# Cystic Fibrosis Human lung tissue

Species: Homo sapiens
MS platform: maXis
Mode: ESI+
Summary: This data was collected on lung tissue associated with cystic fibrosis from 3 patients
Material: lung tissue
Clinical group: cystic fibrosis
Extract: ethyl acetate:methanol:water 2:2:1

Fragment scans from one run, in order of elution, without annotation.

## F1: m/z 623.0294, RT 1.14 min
290.9299/35,291.9350/32,292.9228/27,393.9760/56,413.9710/39,415.9778/30,455.9892/35,457.9766/27,477.9919/49,539.9995/77,558.0288/40,623.0307/100

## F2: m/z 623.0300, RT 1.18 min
125.9894/10,287.9462/11,289.9423/16,290.9303/16,331.9519/27,351.9577/12,353.9548/10,393.9707/48,413.9762/25,415.9733/25,455.9835/38,457.9853/12,475.9931/32,477.9881/48,540.0058/100,541.0117/12,558.0165/52,623.0302/43

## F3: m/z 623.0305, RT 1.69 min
125.9882/43,309.9529/37,331.9509/86,415.9723/30,455.9798/30,540.0093/100,558.0144/54,623.0304/87

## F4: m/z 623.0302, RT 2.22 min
269.9379/32,331.9482/30,333.9467/33,336.9354/27,393.9774/27,413.9706/42,455.9861/23,457.9821/24,475.9866/33,477.9946/44,478.9816/38,540.0007/84,558.0234/60,623.0304/100

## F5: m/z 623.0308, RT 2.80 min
309.9605/21,316.9478/22,351.9605/25,393.9743/24,415.9719/56,455.9952/35,475.9927/28,477.9839/38,540.0013/48,558.0236/44,623.0367/100

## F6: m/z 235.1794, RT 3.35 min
111.0432/3,173.0788/12,217.1096/7,235.1796/100

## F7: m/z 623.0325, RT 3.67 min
129.1005/56,159.0616/23,477.9883/25,540.0103/69,558.0181/36,620.8168/47,621.3284/26,623.0270/100

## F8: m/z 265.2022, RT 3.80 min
93.0726/9,198.1540/8,207.1615/6,235.1732/17,244.1774/49,256.1935/5,265.2014/100

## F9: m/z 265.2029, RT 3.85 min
100.0772/1,105.0697/2,110.1003/1,145.1009/1,159.1159/1,161.1320/1,185.1317/1,187.1461/1,198.1553/17,206.1707/4,207.1611/5,214.1666/3,215.1762/2,235.1739/8,244.1794/34,245.1823/3,256.1980/4,265.2028/100

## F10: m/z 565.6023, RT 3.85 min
129.1016/19,130.0858/7,130.1050/4,147.1112/6,185.0902/4,201.0867/6,209.0890/7,213.0851/12,226.1176/8,240.1327/9,244.1293/5,262.1405/8,318.1112/4,332.1288/4,344.1266/6,373.1721/4,409.2065/5,565.5996/100

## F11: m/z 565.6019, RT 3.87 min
104.0535/7,120.0800/10,129.1014/34,130.1065/7,147.1156/8,185.0919/7,213.0865/16,226.1184/14,240.1350/24,244.1280/10,258.1428/7,262.1371/14,344.1257/11,409.2041/11,472.2355/6,537.2998/8,544.2016/7,565.6024/100

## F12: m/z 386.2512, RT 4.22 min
116.0674/6,116.1055/11,158.1151/8,386.2515/100

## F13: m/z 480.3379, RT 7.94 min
104.1060/14,124.9993/15,166.0636/4,181.0247/11,184.0726/39,185.0746/6,240.1004/8,265.2529/5,339.2879/15,462.2922/8,480.3421/100

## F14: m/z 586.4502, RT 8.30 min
133.0852/5,177.1116/10,221.1372/7,265.1553/6,397.2449/9,415.2466/9,569.4268/37,570.4271/18,571.4235/6,586.4492/100

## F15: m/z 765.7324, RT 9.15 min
124.9964/8,184.0725/100,185.0757/5,326.3760/31,327.3765/7,577.5206/5,627.5297/6

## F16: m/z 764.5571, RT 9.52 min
98.9841/3,124.9992/6,146.9789/5,184.0728/100,185.0755/8,577.5206/4,627.5069/3,627.5416/4,760.5825/3,761.5741/3

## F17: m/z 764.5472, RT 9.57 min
125.0013/5,184.0730/100,185.0775/11,577.5182/6,578.5204/4,627.5291/5,761.5736/4,762.5152/3,762.6064/4,764.5563/4

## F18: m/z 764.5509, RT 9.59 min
124.9997/7,184.0723/100,185.0757/3,186.0794/3,378.3285/3,577.5192/5,760.5801/7

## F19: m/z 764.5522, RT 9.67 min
124.9992/4,146.9799/3,184.0725/100,185.0742/6,526.3216/2,577.5237/4,578.5161/4,760.5597/3,761.5793/3,762.4901/2,762.6057/3

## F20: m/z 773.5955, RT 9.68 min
146.9789/6,164.0046/8,184.0731/100,185.0743/38,186.0796/12,754.5387/6,769.5977/25,770.5958/27,771.5946/10,773.5908/10

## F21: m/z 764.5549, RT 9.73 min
125.0000/5,146.9810/5,184.0727/100,185.0724/4,186.0776/3,577.5087/3,627.5336/4,760.5713/4,761.5707/3,762.6047/5,764.5444/3

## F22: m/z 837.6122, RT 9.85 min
146.9816/12,184.0716/100,185.0733/19,207.9957/14,650.5038/7,652.5999/6,653.5674/7,654.5629/6,833.5842/13,834.5079/5,834.5914/31,835.5972/19,837.6195/17

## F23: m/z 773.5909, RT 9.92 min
124.9983/5,146.9837/4,184.0724/100,185.0754/21,186.0747/4,742.5289/2,768.5887/3,769.5886/25,770.5929/20,771.6018/11,773.5911/6

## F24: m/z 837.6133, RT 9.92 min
125.0003/7,146.9789/10,184.0717/100,207.9936/5,651.5162/4,652.5834/4,833.5738/13,834.6011/23,835.6015/23,837.6184/18

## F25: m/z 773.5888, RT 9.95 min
125.0006/3,146.9808/3,184.0727/100,185.0751/17,186.0742/8,279.2651/3,742.5344/3,769.5872/23,770.5887/22,771.5287/3,771.5987/6,773.5869/9

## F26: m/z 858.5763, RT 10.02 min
146.9812/51,175.1464/5,184.0733/100,185.0770/14,207.9956/12,310.9286/6,585.5164/7,607.5051/19,608.5190/5,653.5542/10,654.5513/7,673.5119/13,675.5356/16,676.5388/9,731.4980/23,732.5005/8,788.5091/7,789.5203/6

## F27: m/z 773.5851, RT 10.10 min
124.9988/7,184.0719/100,185.0750/14,186.0776/8,628.5262/4,768.5739/3,769.5917/17,770.5804/14,771.5988/5,773.5856/20

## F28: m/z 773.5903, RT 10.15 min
124.9975/8,146.9827/5,184.0726/100,185.0754/11,186.0757/5,742.5360/5,769.5886/16,770.5887/19,771.6190/5,773.5836/13

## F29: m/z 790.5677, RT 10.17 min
104.1049/2,124.9995/6,146.9798/11,184.0718/100,185.0751/8,186.0753/3,586.5259/2,603.5290/10,604.5408/6,605.5340/2,607.5005/4,731.5021/3,732.5055/2,786.5901/3,787.5830/2,788.5552/6,788.6114/9,790.5692/36

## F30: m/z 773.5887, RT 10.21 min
125.0014/7,146.9801/6,184.0724/100,185.0758/14,186.0792/4,392.2860/4,754.5291/3,768.5557/3,769.5904/21,770.5953/18,771.5854/7,773.5854/12

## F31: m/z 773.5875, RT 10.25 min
124.9978/6,146.9800/5,166.0599/5,184.0729/100,185.0760/19,186.0793/9,629.5382/3,710.4796/5,742.5270/4,769.5945/24,770.5897/16,771.5935/4,773.5883/24

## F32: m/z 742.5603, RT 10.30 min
124.9996/3,146.9809/7,149.1346/2,184.0730/100,185.0757/4,247.2365/2,537.4827/4,559.4611/2,560.4769/4,603.5328/15,604.5388/9,740.5205/3,742.5545/25

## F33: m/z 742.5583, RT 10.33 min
125.0000/2,146.9803/8,184.0728/100,185.0776/6,265.2584/2,308.2928/2,537.4874/2,559.4633/2,603.5282/13,604.5347/6,740.5135/3,742.5652/22

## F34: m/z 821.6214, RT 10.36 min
124.9987/5,146.9797/17,184.0726/100,185.0750/5,623.4813/5,634.5176/5,758.5105/8,759.5104/5,760.5263/3,816.5804/3,817.5880/26,818.5906/26,819.5887/11,821.6213/16

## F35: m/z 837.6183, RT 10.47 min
146.9798/9,184.0731/100,185.0746/11,186.0774/5,649.5130/4,650.5333/4,651.5341/6,768.5400/4,833.5810/12,834.5989/14,835.6005/11,837.6177/24

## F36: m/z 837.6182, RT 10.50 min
124.9979/7,146.9807/20,184.0733/100,185.0750/9,207.9940/6,651.5128/4,652.6047/6,653.5567/6,654.5490/5,768.5536/7,769.5352/6,817.5887/4,833.5869/12,834.5117/5,834.6002/21,835.5934/13,835.6607/9,837.6129/20

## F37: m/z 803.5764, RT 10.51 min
146.9816/77,184.0728/100,601.5206/40,602.5197/12,621.4775/10,623.5007/75,624.5055/42,743.4981/19,744.5114/9,747.4937/83,748.4899/19,790.5637/9,794.5626/9,800.5435/14,800.6407/8,801.6221/10,801.6926/16,803.5797/14

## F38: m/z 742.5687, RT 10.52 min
124.9991/4,146.9807/8,184.0731/100,185.0750/6,603.5321/6,604.5385/3,683.4634/2,740.5541/7,742.5692/26

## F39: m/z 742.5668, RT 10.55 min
124.9981/4,146.9812/6,184.0727/100,185.0759/3,537.4818/2,603.5302/6,604.5375/3,681.4774/2,740.5508/7,742.5674/23

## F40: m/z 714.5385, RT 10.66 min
124.9981/5,146.9869/5,184.0724/100,185.0755/4,575.4949/3,577.5181/6,655.4659/4,714.5408/12

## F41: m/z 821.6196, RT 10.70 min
146.9793/17,184.0728/100,185.0758/14,186.0750/4,423.3339/6,810.5854/4,817.5941/15,817.6918/4,818.5885/17,819.5776/6,821.6142/18

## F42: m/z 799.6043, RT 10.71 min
146.9825/4,184.0727/100,185.0765/15,186.0769/4,612.4977/3,613.5098/2,743.4974/4,785.5648/2,790.5648/3,795.6025/19,796.6130/19,797.6039/7

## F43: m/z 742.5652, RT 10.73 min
124.9979/2,146.9794/4,184.0718/100,185.0769/7,603.5291/15,604.5352/5,740.5520/13,742.5671/18

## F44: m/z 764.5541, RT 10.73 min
120.9612/4,124.9973/6,146.9790/7,166.0636/3,184.0722/100,185.0739/4,186.0779/4,279.2636/2,563.5026/3,577.5150/5,578.5211/3,585.4957/2,761.5971/2,762.5168/2,762.6033/6,764.5537/9

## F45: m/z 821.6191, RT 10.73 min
125.0003/6,146.9812/7,184.0724/100,185.0739/8,186.0790/5,612.5342/4,633.5297/4,634.5023/4,816.5894/3,817.5887/15,818.6005/12,819.5787/9,821.6178/14

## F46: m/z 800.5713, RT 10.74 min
146.9809/15,184.0718/100,185.0768/12,731.4862/5,743.5013/6,780.5366/5,790.5727/5,794.5747/4,796.5938/9,797.6127/14,798.6028/16,800.5814/8

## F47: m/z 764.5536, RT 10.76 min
146.9818/6,184.0727/100,185.0759/5,585.4690/2,627.5188/2,760.5765/3,762.5925/5,764.5586/7

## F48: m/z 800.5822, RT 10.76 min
146.9803/8,184.0728/100,185.0740/13,186.0743/4,619.5132/3,743.5015/4,744.5080/6,790.5546/5,794.5917/3,795.5721/5,796.6044/17,797.6026/11,798.5942/19

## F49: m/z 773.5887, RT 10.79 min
124.9987/4,184.0735/100,185.0765/10,186.0769/2,769.5884/6,770.5959/4,773.5919/13

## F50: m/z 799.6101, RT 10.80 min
146.9821/4,184.0731/100,185.0746/18,186.0770/5,612.5068/2,736.4837/3,744.5114/3,762.5957/2,794.5826/2,795.6082/18,796.6130/19,797.6091/8,797.7321/3,799.6091/13

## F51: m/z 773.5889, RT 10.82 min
125.0005/3,146.9789/2,184.0735/100,185.0751/10,769.5944/7,770.5994/6,771.6002/3,773.5903/19

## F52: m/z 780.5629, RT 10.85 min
124.9989/5,146.9809/7,184.0732/100,185.0763/5,575.5009/2,597.4878/3,780.5600/12

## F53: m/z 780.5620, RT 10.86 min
124.9975/10,146.9805/8,184.0723/100,185.0775/7,389.3129/8,390.2747/3,441.2297/3,512.3217/2,575.5001/3,576.4999/3,597.4833/4,753.5794/3,754.5674/2,766.5483/3,768.5693/3,773.5723/3,778.5682/6,780.5573/23

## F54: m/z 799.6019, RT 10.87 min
124.9965/3,146.9816/4,184.0724/100,185.0744/14,186.0750/9,612.4931/3,744.5891/4,768.5444/4,791.5754/3,794.6135/3,795.6036/17,796.6043/11,797.6003/10

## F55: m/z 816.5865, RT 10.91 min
124.9989/5,146.9805/27,184.0724/100,185.0744/13,611.5261/5,629.5349/4,631.5526/5,633.5158/11,634.5270/5,757.5071/4,758.5076/4,794.5853/4,806.5524/4,812.5957/14,813.6098/13,813.6763/9,814.6304/12,816.5875/71

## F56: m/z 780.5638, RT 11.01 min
124.9982/6,146.9821/6,184.0722/100,185.0737/5,239.2326/2,389.2985/3,390.2831/3,570.5315/4,597.4764/3,637.5624/3,734.5621/3,753.5875/3,756.5415/3,776.6628/2,778.5670/4,780.5555/15

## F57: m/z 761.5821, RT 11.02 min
125.0013/2,146.9801/4,184.0725/100,185.0759/8,757.5527/6,758.5667/12,759.5728/10,761.5850/10

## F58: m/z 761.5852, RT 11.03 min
124.9986/8,146.9814/7,184.0721/100,185.0759/11,551.5024/2,577.5220/2,756.5448/4,757.5495/6,758.5618/17,759.5693/11,761.5830/18

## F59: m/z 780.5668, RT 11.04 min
124.9988/7,146.9812/12,184.0721/100,185.0755/5,389.2954/3,390.2776/3,575.5190/2,597.4833/3,637.5572/2,723.4980/3,734.5679/6,753.6086/2,756.5447/6,757.5490/3,778.5610/6,780.5646/8

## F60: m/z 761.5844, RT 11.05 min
124.9965/4,146.9822/5,184.0728/100,185.0755/8,757.5506/8,758.5608/16,759.5671/9,761.5897/16

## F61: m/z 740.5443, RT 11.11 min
124.9989/10,146.9811/3,184.0721/100,185.0744/19,186.0754/12,187.0776/3,265.2478/3,603.5301/13,734.5691/2,736.5724/26,737.5758/14,738.5643/3,740.5467/8

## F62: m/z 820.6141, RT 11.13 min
124.9946/5,146.9804/10,166.0597/3,184.0722/100,185.0741/7,341.3051/4,551.5210/3,571.5079/4,627.5273/4,649.5109/7,756.5444/7,810.5959/12,811.6016/8,812.6008/4,816.5746/3,817.5916/7,818.5876/9,820.6089/26

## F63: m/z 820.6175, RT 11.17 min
124.9999/4,146.9801/10,184.0728/100,185.0749/9,186.0702/2,573.4855/5,649.5187/5,697.4681/2,753.5996/4,756.5469/4,757.5479/3,760.5870/3,810.5982/7,811.6008/8,816.5821/6,817.5808/3,818.5984/3,820.6135/24

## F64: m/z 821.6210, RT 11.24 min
124.9998/5,146.9813/18,184.0739/100,185.0773/12,551.5043/7,573.4801/10,650.5300/4,697.4730/6,756.5538/11,757.5468/4,760.5784/7,761.5850/7,773.4961/4,810.6053/11,817.5853/7,818.5975/8,819.6189/4,821.6184/18

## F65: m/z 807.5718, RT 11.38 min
184.0733/100,185.0764/3

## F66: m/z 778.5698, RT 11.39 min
109.0997/9,125.0005/13,146.9802/80,184.0722/100,265.2509/10,361.2664/9,387.2821/10,467.2542/12,577.5122/30,599.5034/43,723.4963/12,756.5375/11,757.5452/10,774.5355/18,775.5419/14,775.6432/9,776.5630/13,778.5714/32

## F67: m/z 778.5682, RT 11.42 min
146.9806/72,184.0718/100,239.2298/9,308.3039/12,467.2502/10,577.5163/26,596.5394/9,599.5013/28,600.4999/10,723.4882/18,756.5558/17,760.5700/13,774.5383/12,774.5977/10,775.5469/13,775.6447/11,776.6307/12,778.5679/13

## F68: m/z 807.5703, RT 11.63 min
184.0729/100,185.0753/6,782.5616/2

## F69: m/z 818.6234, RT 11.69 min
125.0013/6,146.9809/9,184.0735/100,185.0753/13,186.0736/9,599.4727/10,629.5410/9,630.5566/11,631.5745/5,724.4927/5,760.5894/17,761.5784/12,782.5691/16,784.5657/5,814.6084/9,814.6858/6,816.5940/8,816.6913/5

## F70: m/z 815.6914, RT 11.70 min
124.9989/3,146.9817/6,184.0737/100,185.0767/22,186.0775/6,337.2712/9,338.2755/4,361.2750/2,577.5275/3,629.5455/3,630.5485/4,760.5791/3,782.5715/4,811.6059/22,812.6063/13,813.6129/9,813.6832/10,815.6899/4

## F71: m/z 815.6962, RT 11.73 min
146.9817/3,184.0738/100,185.0772/15,186.0791/5,337.2724/6,338.2794/5,361.2744/6,362.2782/2,629.5536/4,630.5492/4,760.5900/4,782.5703/3,811.6063/21,812.6122/23,813.6129/5,813.6870/8,815.6965/4

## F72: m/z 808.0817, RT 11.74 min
184.0742/100,185.0763/3

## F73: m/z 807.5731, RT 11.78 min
184.0733/100,185.0755/3,782.5699/3

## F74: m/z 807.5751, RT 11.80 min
184.0744/100,185.0764/3,782.5688/2
